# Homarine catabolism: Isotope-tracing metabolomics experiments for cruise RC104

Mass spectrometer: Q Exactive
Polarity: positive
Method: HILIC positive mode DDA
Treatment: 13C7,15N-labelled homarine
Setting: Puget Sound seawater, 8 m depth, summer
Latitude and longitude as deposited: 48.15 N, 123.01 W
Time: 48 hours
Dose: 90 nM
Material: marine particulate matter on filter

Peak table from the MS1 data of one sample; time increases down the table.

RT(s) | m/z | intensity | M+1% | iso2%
706 | 188.991 | 1.7e4 | - | -
706 | 112.089 | 1.4e4 | - | -
706 | 502.914 | 1.4e4 | - | -
706 | 283.121 | 1.2e4 | - | -
706 | 499.951 | 1.1e4 | - | -
706 | 123.015 | 1.1e4 | - | -
706 | 350.017 | 1.1e4 | - | -
708 | 166.071 | 7.6e4 | - | -
708 | 352.980 | 2.5e4 | - | -
708 | 144.052 | 1.6e4 | - | -
708 | 311.966 | 1.1e4 | - | -
708 | 313.143 | 9.5e3 | - | -
708 | 237.001 | 9.2e3 | - | -
708 | 103.087 | 8.6e3 | - | -
708 | 146.075 | 8.5e3 | - | -
709 | 123.032 | 3.8e4 | - | -
709 | 125.076 | 2.4e4 | - | -
709 | 254.999 | 1.9e4 | - | -
709 | 210.072 | 1.9e4 | - | -
709 | 171.076 | 1.7e4 | - | -
709 | 453.974 | 1.5e4 | - | -
709 | 544.938 | 1.4e4 | - | -
709 | 167.061 | 1.4e4 | - | -
709 | 182.028 | 1.3e4 | - | -
709 | 81.521 | 1.2e4 | - | -
709 | 416.978 | 9.2e3 | - | -
709 | 169.047 | 9.0e3 | - | -
709 | 161.128 | 8.3e3 | - | -
711 | 198.011 | 2.4e4 | - | -
711 | 230.018 | 1.9e4 | - | -
711 | 368.957 | 1.5e4 | - | -
711 | 99.041 | 1.3e4 | - | -
711 | 418.952 | 1.0e4 | - | -
711 | 304.993 | 9.1e3 | - | -
712 | 124.004 | 2.6e4 | - | -
712 | 152.093 | 2.2e4 | - | -
712 | 125.047 | 1.6e4 | - | -
712 | 136.064 | 1.5e4 | - | -
712 | 71.069 | 1.2e4 | - | -
712 | 114.956 | 1.2e4 | - | -
712 | 193.133 | 1.1e4 | - | -
712 | 96.045 | 1.0e4 | - | -
712 | 104.037 | 1.0e4 | - | -
712 | 286.113 | 9.6e3 | - | -
714 | 282.118 | 7.2e4 | - | -
714 | 221.023 | 4.5e4 | - | -
714 | 270.011 | 2.5e4 | - | -
714 | 135.067 | 1.3e4 | - | -
714 | 223.021 | 1.2e4 | - | -
714 | 491.223 | 1.0e4 | - | -
714 | 131.047 | 1.0e4 | - | -
714 | 315.999 | 1.0e4 | - | -
714 | 558.918 | 9.6e3 | - | -
714 | 165.147 | 9.5e3 | - | -
714 | 219.047 | 9.5e3 | - | -
714 | 525.893 | 8.9e3 | - | -
714 | 436.342 | 8.4e3 | - | -
715 | 148.073 | 2.4e4 | - | -
715 | 142.048 | 1.6e4 | - | -
715 | 200.008 | 1.6e4 | - | -
715 | 161.092 | 1.5e4 | - | -
715 | 517.891 | 1.2e4 | - | -
715 | 290.269 | 1.1e4 | - | -
715 | 211.108 | 1.1e4 | - | -
716 | 84.012 | 6.5e4 | - | -
716 | 98.995 | 2.6e4 | - | -
716 | 279.001 | 2.2e4 | - | -
716 | 388.181 | 2.2e4 | - | -
716 | 215.088 | 1.6e4 | - | -
716 | 99.056 | 9.7e3 | - | -
716 | 642.887 | 8.8e3 | - | -
716 | 175.123 | 7.8e3 | - | -
718 | 325.113 | 1.4e4 | - | -
718 | 83.038 | 1.0e4 | - | -
719 | 241.154 | 1.9e4 | - | -
719 | 647.883 | 1.4e4 | - | -
719 | 394.006 | 1.1e4 | - | -
719 | 145.049 | 8.2e3 | - | -
721 | 243.016 | 1.1e4 | - | -
721 | 88.096 | 1.0e4 | - | -
721 | 91.054 | 9.5e3 | - | -
721 | 288.084 | 9.3e3 | - | -
721 | 234.185 | 8.8e3 | - | -
721 | 83.066 | 8.8e3 | - | -
722 | 133.061 | 5.2e4 | - | -
722 | 167.049 | 3.9e4 | - | -
722 | 365.105 | 3.2e4 | - | -
722 | 125.020 | 2.9e4 | - | -
722 | 88.040 | 2.8e4 | - | -
722 | 112.088 | 1.2e4 | - | -
722 | 97.029 | 1.0e4 | - | -
722 | 129.066 | 9.5e3 | - | -
722 | 382.958 | 9.1e3 | - | -
723 | 95.050 | 3.0e4 | - | -
723 | 365.093 | 2.7e4 | - | -
723 | 348.070 | 2.0e4 | - | -
723 | 158.986 | 1.7e4 | - | -
723 | 83.056 | 1.1e4 | - | -
723 | 102.055 | 9.0e3 | - | -
723 | 210.059 | 8.4e3 | - | -
725 | 127.039 | 1.0e4 | - | -
725 | 224.987 | 7.9e3 | - | -
725 | 85.029 | 7.9e3 | - | -
726 | 240.986 | 8.2e3 | - | -
726 | 139.050 | 7.7e3 | - | -
728 | 210.061 | 2.0e4 | - | -
728 | 251.087 | 1.8e4 | - | -
728 | 558.917 | 1.0e4 | - | -
728 | 409.984 | 8.6e3 | - | -
728 | 101.035 | 8.1e3 | - | -
728 | 236.953 | 7.9e3 | - | -
728 | 153.051 | 7.8e3 | - | -
729 | 159.017 | 3.6e4 | - | -
729 | 87.045 | 2.1e4 | - | -
729 | 116.071 | 1.5e4 | - | -
729 | 415.981 | 1.1e4 | - | -
729 | 269.974 | 1.0e4 | - | -
729 | 416.978 | 9.0e3 | - | -
730 | 240.998 | 4.3e4 | - | -
730 | 226.021 | 3.7e4 | - | -
730 | 207.073 | 3.1e4 | - | -
730 | 128.118 | 8.6e3 | - | -
730 | 82.053 | 8.4e3 | - | -
730 | 222.057 | 8.4e3 | - | -
730 | 261.143 | 8.4e3 | - | -
730 | 256.263 | 8.1e3 | - | -
730 | 354.977 | 7.9e3 | - | -
732 | 95.050 | 3.3e4 | - | -
732 | 319.113 | 1.6e4 | - | -
732 | 186.036 | 9.1e3 | - | -
732 | 219.047 | 8.6e3 | - | -
733 | 266.123 | 2.9e4 | - | -
733 | 190.071 | 1.7e4 | - | -
733 | 99.532 | 1.0e4 | - | -
733 | 525.893 | 8.6e3 | - | -
733 | 196.057 | 7.8e3 | - | -
735 | 223.050 | 8.3e3 | - | -
736 | 175.071 | 4.1e4 | - | -
736 | 224.037 | 1.6e4 | - | -
736 | 120.081 | 8.7e3 | - | -
736 | 353.981 | 8.3e3 | - | -
737 | 238.032 | 1.2e4 | - | -
737 | 117.066 | 1.2e4 | - | -
737 | 112.062 | 8.8e3 | - | -
737 | 202.071 | 8.3e3 | - | -
739 | 274.068 | 2.2e4 | - | -
739 | 91.055 | 1.1e4 | - | -
739 | 178.123 | 9.0e3 | - | -
739 | 215.145 | 8.9e3 | - | -
740 | 180.062 | 4.3e4 | - | -
740 | 238.052 | 1.5e4 | - | -
740 | 203.114 | 1.3e4 | - | -
740 | 169.046 | 1.2e4 | - | -
740 | 359.138 | 8.6e3 | - | -
740 | 179.074 | 8.2e3 | - | -
741 | 132.066 | 3.9e4 | - | -
741 | 131.047 | 2.4e4 | - | -
741 | 210.072 | 1.8e4 | - | -
741 | 171.076 | 1.7e4 | - | -
741 | 294.060 | 1.2e4 | - | -
741 | 352.259 | 1.0e4 | - | -
741 | 253.084 | 1.0e4 | - | -
741 | 293.063 | 8.5e3 | - | -
743 | 76.040 | 6.6e4 | - | -
743 | 153.071 | 5.1e4 | - | -
743 | 89.055 | 4.5e4 | - | -
743 | 136.064 | 4.4e4 | - | -
743 | 217.060 | 1.3e4 | - | -
743 | 118.061 | 1.2e4 | - | -
743 | 317.083 | 1.2e4 | - | -
743 | 258.097 | 1.2e4 | - | -
743 | 184.181 | 1.1e4 | - | -
743 | 123.066 | 9.6e3 | - | -
743 | 88.052 | 8.8e3 | - | -
743 | 85.029 | 8.6e3 | - | -
743 | 120.033 | 7.9e3 | - | -
744 | 151.070 | 5.0e4 | - | -
744 | 135.067 | 3.6e4 | - | -
744 | 152.067 | 3.5e4 | - | -
744 | 357.026 | 2.4e4 | - | -
744 | 229.067 | 2.0e4 | - | -
744 | 198.053 | 1.2e4 | - | -
744 | 350.053 | 1.1e4 | - | -
744 | 135.060 | 1.0e4 | - | -
744 | 74.033 | 9.6e3 | - | -
746 | 227.034 | 3.7e4 | - | -
746 | 88.058 | 3.0e4 | - | -
746 | 200.008 | 1.1e4 | - | -
746 | 174.076 | 1.1e4 | - | -
746 | 268.060 | 1.1e4 | - | -
746 | 106.069 | 1.0e4 | - | -
746 | 524.966 | 8.5e3 | - | -
747 | 194.084 | 5.3e4 | - | -
747 | 261.108 | 4.5e4 | - | -
747 | 279.059 | 2.8e4 | - | -
747 | 291.029 | 1.7e4 | - | -
747 | 83.018 | 1.0e4 | - | -
747 | 242.079 | 9.8e3 | - | -
747 | 132.056 | 8.7e3 | - | -
747 | 238.045 | 8.4e3 | - | -
747 | 256.263 | 8.1e3 | - | -
748 | 522.203 | 3.7e4 | - | -
748 | 123.394 | 1.4e4 | - | -
748 | 285.144 | 1.2e4 | - | -
748 | 162.984 | 1.0e4 | - | -
748 | 206.077 | 9.6e3 | - | -
750 | 398.042 | 1.0e4 | - | -
751 | 341.039 | 1.6e4 | - | -
751 | 144.066 | 1.5e4 | - | -
751 | 101.083 | 1.1e4 | - | -
753 | 382.065 | 3.0e4 | - | -
753 | 151.064 | 1.8e4 | - | -
753 | 341.051 | 1.4e4 | - | -
753 | 83.038 | 1.1e4 | - | -
753 | 528.035 | 9.5e3 | - | -
754 | 159.076 | 6.6e4 | - | -
754 | 213.054 | 1.3e4 | - | -
754 | 113.071 | 1.2e4 | - | -
755 | 89.108 | 5.9e4 | - | -
755 | 152.074 | 3.4e4 | - | -
755 | 126.035 | 1.3e4 | - | -
755 | 183.160 | 1.3e4 | - | -
755 | 167.043 | 1.0e4 | - | -
755 | 307.006 | 1.0e4 | - | -
755 | 87.049 | 9.3e3 | - | -
755 | 363.020 | 8.2e3 | - | -
757 | 95.050 | 3.4e4 | - | -
757 | 225.207 | 2.1e4 | - | -
757 | 85.042 | 1.9e4 | - | -
757 | 212.057 | 1.0e4 | - | -
757 | 107.066 | 9.8e3 | - | -
757 | 498.950 | 9.7e3 | - | -
757 | 253.086 | 8.9e3 | - | -
758 | 233.038 | 3.5e4 | - | -
758 | 292.063 | 2.7e4 | - | -
758 | 246.156 | 2.3e4 | - | -
758 | 308.040 | 1.9e4 | - | -
758 | 236.113 | 1.1e4 | - | -
758 | 98.072 | 9.2e3 | - | -
758 | 223.050 | 8.4e3 | - | -
759 | 240.986 | 8.4e3 | - | -
759 | 206.055 | 8.4e3 | - | -
759 | 185.070 | 7.9e3 | - | -
761 | 168.078 | 1.7e4 | - | -
761 | 187.144 | 1.5e4 | - | -
761 | 165.051 | 1.5e4 | - | -
761 | 336.052 | 1.4e4 | - | -
764 | 143.011 | 5.3e4 | - | -
764 | 384.403 | 9.2e3 | - | -
764 | 89.060 | 8.1e3 | - | -
764 | 101.035 | 8.0e3 | - | -
765 | 120.102 | 1.2e4 | - | -
765 | 219.097 | 9.8e3 | - | -
765 | 259.008 | 9.8e3 | - | -
765 | 290.269 | 9.2e3 | - | -
765 | 198.011 | 9.0e3 | - | -
766 | 161.128 | 2.4e4 | - | -
766 | 218.150 | 1.2e4 | - | -
766 | 81.521 | 1.1e4 | - | -
766 | 261.143 | 1.0e4 | - | -
766 | 301.952 | 7.8e3 | - | -
768 | 162.076 | 3.1e4 | - | -
768 | 265.080 | 2.9e4 | - | -
768 | 684.255 | 2.9e4 | 20 | -
768 | 205.118 | 1.4e4 | - | -
768 | 254.999 | 1.2e4 | - | -
768 | 313.143 | 1.1e4 | - | -
768 | 125.000 | 9.4e3 | - | -
768 | 169.093 | 8.7e3 | - | -
768 | 353.981 | 7.9e3 | - | -
769 | 197.041 | 2.1e4 | - | -
769 | 319.114 | 1.1e4 | - | -
769 | 503.911 | 9.6e3 | - | -
769 | 277.013 | 9.2e3 | - | -
769 | 243.016 | 8.9e3 | - | -
771 | 162.128 | 1.5e4 | - | -
771 | 96.045 | 8.4e3 | - | -
772 | 141.006 | 7.7e4 | - | -
772 | 138.055 | 3.8e4 | - | -
772 | 236.149 | 3.2e4 | - | -
772 | 132.102 | 2.9e4 | - | -
772 | 238.067 | 2.1e4 | - | -
772 | 186.078 | 9.3e3 | - | -
772 | 83.018 | 9.1e3 | - | -
772 | 222.057 | 8.7e3 | - | -
772 | 186.036 | 8.4e3 | - | -
773 | 359.138 | 8.8e3 | - | -
775 | 315.003 | 7.8e3 | - | -
776 | 159.017 | 3.0e4 | - | -
776 | 140.015 | 2.1e4 | - | -
776 | 417.160 | 1.6e4 | - | -
776 | 140.011 | 1.3e4 | - | -
776 | 223.050 | 1.0e4 | - | -
776 | 223.056 | 8.9e3 | - | -
776 | 416.978 | 7.9e3 | - | -
776 | 280.999 | 7.7e3 | - | -
777 | 201.034 | 2.7e4 | - | -
777 | 106.053 | 1.4e4 | - | -
777 | 133.063 | 1.0e4 | - | -
777 | 289.000 | 8.0e3 | - | -
779 | 439.142 | 1.6e4 | - | -
779 | 104.037 | 9.0e3 | - | -
779 | 436.342 | 8.4e3 | - | -
780 | 173.021 | 3.3e4 | - | -
780 | 462.218 | 2.5e4 | - | -
780 | 439.129 | 1.8e4 | - | -
780 | 846.307 | 1.6e4 | - | -
780 | 219.022 | 9.7e3 | - | -
780 | 524.897 | 8.5e3 | - | -
780 | 255.962 | 7.9e3 | - | -
780 | 160.023 | 7.9e3 | - | -
782 | 163.524 | 8.7e3 | - | -
782 | 99.532 | 7.8e3 | - | -
783 | 123.015 | 9.6e3 | - | -
785 | 502.914 | 1.3e4 | - | -
785 | 88.113 | 1.1e4 | - | -
785 | 165.030 | 8.5e3 | - | -
785 | 544.937 | 8.2e3 | - | -
786 | 503.911 | 9.8e3 | - | -
786 | 260.053 | 9.0e3 | - | -
786 | 177.051 | 8.5e3 | - | -
786 | 139.988 | 8.0e3 | - | -
787 | 101.083 | 9.3e3 | - | -
789 | 212.986 | 2.4e4 | - | -
789 | 170.012 | 2.1e4 | - | -
789 | 354.977 | 7.9e3 | - | -
790 | 401.060 | 1.3e4 | - | -
790 | 223.056 | 1.1e4 | - | -
790 | 83.038 | 8.5e3 | - | -
790 | 329.964 | 8.4e3 | - | -
792 | 163.033 | 3.9e4 | - | -
792 | 168.050 | 1.1e4 | - | -
792 | 133.063 | 8.4e3 | - | -
792 | 261.946 | 8.3e3 | - | -
793 | 272.142 | 1.8e4 | - | -
793 | 277.139 | 1.3e4 | - | -
793 | 325.043 | 1.1e4 | - | -
793 | 164.128 | 9.6e3 | - | -
793 | 197.972 | 8.1e3 | - | -
794 | 118.035 | 3.0e4 | - | -
794 | 167.043 | 9.6e3 | - | -
794 | 226.180 | 9.4e3 | - | -
794 | 240.142 | 9.3e3 | - | -
796 | 98.985 | 4.1e4 | - | -
796 | 124.004 | 2.4e4 | - | -
796 | 294.978 | 8.1e3 | - | -
796 | 208.169 | 8.0e3 | - | -
797 | 95.050 | 3.9e4 | - | -
797 | 347.167 | 1.0e4 | - | -
797 | 353.981 | 9.5e3 | - | -
797 | 543.941 | 9.4e3 | - | -
797 | 140.082 | 8.0e3 | - | -
798 | 384.403 | 8.5e3 | - | -
800 | 101.985 | 2.6e4 | - | -
800 | 147.008 | 7.7e3 | - | -
801 | 303.177 | 3.5e4 | - | -
801 | 275.171 | 1.9e4 | - | -
801 | 338.090 | 1.0e4 | - | -
801 | 115.095 | 9.0e3 | - | -
801 | 222.057 | 8.7e3 | - | -
801 | 198.012 | 7.8e3 | - | -
804 | 77.039 | 9.1e3 | - | -
805 | 159.017 | 2.5e4 | - | -
805 | 223.021 | 1.6e4 | - | -
805 | 301.952 | 9.7e3 | - | -
807 | 261.155 | 3.4e4 | - | -
807 | 133.097 | 1.5e4 | - | -
807 | 229.950 | 1.2e4 | - | -
807 | 647.883 | 1.0e4 | - | -
807 | 232.140 | 8.9e3 | - | -
807 | 225.984 | 8.9e3 | - | -
807 | 123.055 | 8.3e3 | - | -
807 | 74.531 | 8.1e3 | - | -
808 | 498.914 | 9.2e3 | - | -
808 | 164.612 | 8.7e3 | - | -
810 | 335.073 | 4.1e4 | - | -
810 | 95.050 | 3.1e4 | - | -
810 | 498.950 | 1.6e4 | - | -
810 | 436.342 | 8.8e3 | - | -
811 | 81.521 | 1.0e4 | - | -
811 | 253.952 | 8.2e3 | - | -
814 | 117.102 | 9.6e3 | - | -
815 | 159.017 | 1.8e4 | - | -
815 | 523.895 | 1.7e4 | - | -
815 | 434.929 | 1.1e4 | - | -
815 | 117.139 | 9.2e3 | - | -
817 | 181.048 | 2.1e4 | - | -
817 | 142.026 | 2.0e4 | - | -
817 | 304.161 | 1.4e4 | - | -
817 | 106.053 | 1.1e4 | - | -
817 | 200.007 | 1.0e4 | - | -
817 | 96.045 | 8.6e3 | - | -
818 | 187.144 | 1.5e4 | - | -
818 | 125.047 | 1.1e4 | - | -
819 | 95.050 | 3.9e4 | - | -
819 | 73.532 | 3.7e4 | - | -
819 | 179.997 | 2.4e4 | - | -
819 | 216.096 | 1.9e4 | - | -
819 | 522.202 | 1.4e4 | - | -
819 | 112.051 | 1.2e4 | - | -
